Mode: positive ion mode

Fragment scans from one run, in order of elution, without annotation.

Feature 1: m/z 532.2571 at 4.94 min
463.237, 10000
445.227, 2668
464.240, 1053
446.230, 258
466.215, 236

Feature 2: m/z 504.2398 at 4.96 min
409.182, 10000
427.193, 7539
463.214, 6997
445.204, 4353
407.167, 2164
410.185, 2090
428.196, 1460
481.228, 1292
174.128, 1187
464.219, 836

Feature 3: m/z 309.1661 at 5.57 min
309.166, 10000
90.977, 948
255.914, 424
181.884, 416
79.029, 329

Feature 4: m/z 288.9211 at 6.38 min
90.977, 10000
148.112, 4368
220.935, 2554
149.115, 594
139.075, 299
167.143, 292
94.065, 246
184.074, 235
240.100, 211
106.065, 203

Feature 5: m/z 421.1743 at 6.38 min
421.175, 10000
86.096, 1277
90.977, 566
333.151, 345
163.016, 301
80.948, 287
386.782, 287
158.964, 282
115.999, 262
205.041, 257

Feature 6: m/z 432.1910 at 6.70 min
391.165, 10000
337.206, 3345
86.096, 3311
90.977, 2238
319.194, 1686
343.192, 907
163.015, 801
409.176, 579
184.073, 528
91.927, 524

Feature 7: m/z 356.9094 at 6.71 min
90.977, 10000
220.935, 6177
288.921, 1863
220.955, 274

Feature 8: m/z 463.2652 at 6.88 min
104.992, 10000
184.073, 4121
116.992, 1158
135.003, 673
343.223, 580
301.208, 355
62.982, 331
152.977, 328
86.097, 327
403.930, 321

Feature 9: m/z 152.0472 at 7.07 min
152.047, 10000
88.004, 6270
97.010, 4280
59.073, 2812
111.020, 1685
88.023, 1617
115.964, 1589
58.066, 1550
87.004, 1410
100.015, 1278

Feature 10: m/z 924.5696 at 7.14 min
146.982, 10000
86.097, 5493
673.517, 1137
184.073, 849
270.044, 688
758.644, 635
511.190, 574
458.426, 570
620.402, 561
59.087, 403

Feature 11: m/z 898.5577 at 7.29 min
146.982, 10000
86.096, 5366
647.500, 1243
95.085, 499
81.070, 434
184.074, 381
771.493, 334
648.502, 325
83.086, 306
71.073, 290

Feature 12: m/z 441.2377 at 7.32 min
441.238, 10000
176.992, 2751
90.977, 1888
86.097, 944
340.322, 861
285.180, 449
382.920, 423
346.416, 418
199.044, 399
227.884, 386

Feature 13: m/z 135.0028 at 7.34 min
100.006, 10000
71.030, 9912
91.001, 5327
80.035, 1665
121.957, 1323
91.054, 1058
122.966, 1047
107.049, 787
83.038, 744
52.940, 608

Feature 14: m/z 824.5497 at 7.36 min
184.073, 10000
86.097, 7686
146.982, 5605
162.955, 3745
91.926, 714
95.085, 470
71.073, 447
550.109, 444
109.101, 443
87.100, 438

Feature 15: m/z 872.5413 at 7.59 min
146.982, 10000
86.096, 9106
184.073, 8521
621.485, 3464
637.323, 881
313.273, 797
761.232, 762
162.958, 727
268.023, 690
526.987, 671

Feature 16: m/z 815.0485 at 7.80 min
184.073, 10000
86.097, 2047
185.077, 1312
146.982, 1237
125.000, 608
57.070, 245
60.081, 216

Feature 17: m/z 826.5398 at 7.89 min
184.073, 10000
86.097, 3088
146.982, 2305
643.469, 719
125.000, 476
95.085, 270
162.956, 226
185.077, 214
60.081, 207

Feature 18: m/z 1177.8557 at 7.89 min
184.073, 10000
86.097, 2646
146.982, 2639
185.077, 925
81.070, 237
929.370, 224
163.063, 202

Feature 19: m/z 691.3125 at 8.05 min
184.073, 10000
185.077, 1710
691.309, 1488
86.097, 640
645.603, 504
125.000, 428
325.091, 384
429.957, 346

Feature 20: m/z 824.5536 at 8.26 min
184.073, 10000
86.097, 3340
162.956, 1508
146.982, 1200
185.076, 436
483.583, 322
429.906, 297
125.000, 287
470.213, 259
186.078, 254
